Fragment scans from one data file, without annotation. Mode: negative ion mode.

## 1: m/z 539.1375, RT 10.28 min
Low [below 10%]: 131.0825; 157.0982; 175.0723; 201.0881; 229.0828; 229.2032; 273.1929; 387.1520; 391.1470
Mid [10-50%]: 405.1626; 431.1418
High [above 50% of base peak]: 273.0727; 449.1526

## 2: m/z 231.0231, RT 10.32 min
High [above 50% of base peak]: 215.0098

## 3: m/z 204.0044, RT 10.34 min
Mid [10-50%]: 75.0087
High [above 50% of base peak]: 135.0299

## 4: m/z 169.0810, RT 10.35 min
Low [below 10%]: 160.9768
High [above 50% of base peak]: 164.0114

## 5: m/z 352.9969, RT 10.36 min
Low [below 10%]: 260.9167; 314.9651
Mid [10-50%]: 81.0345; 113.0971; 124.0528; 126.9049; 177.1283; 256.1212; 258.9206; 278.9272
High [above 50% of base peak]: 195.1389; 276.9314

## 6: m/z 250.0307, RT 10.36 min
High [above 50% of base peak]: 104.0352

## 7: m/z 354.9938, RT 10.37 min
Low [below 10%]: 122.0609; 137.0482; 245.0929
Mid [10-50%]: 134.0612; 136.0403; 138.0560; 149.0482; 201.0794; 212.1080; 230.1185; 240.0899; 273.1241
High [above 50% of base peak]: 136.0767; 255.1137

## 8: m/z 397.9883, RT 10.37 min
Low [below 10%]: 274.8809; 310.9018
Mid [10-50%]: 113.0244; 161.0455
High [above 50% of base peak]: 292.8914

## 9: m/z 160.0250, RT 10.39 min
Mid [10-50%]: 156.9514; 157.1232
High [above 50% of base peak]: 156.9442

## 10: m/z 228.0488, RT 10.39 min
Mid [10-50%]: 213.0153; 213.0308
High [above 50% of base peak]: 125.0608; 197.9918

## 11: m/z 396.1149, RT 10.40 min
Low [below 10%]: 90.9335; 143.9601; 242.9919; 347.0031
Mid [10-50%]: 328.9926
High [above 50% of base peak]: 257.0078

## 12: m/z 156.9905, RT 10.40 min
Low [below 10%]: 135.0628
Mid [10-50%]: 79.9573; 80.9651; 96.9600
High [above 50% of base peak]: 152.9863
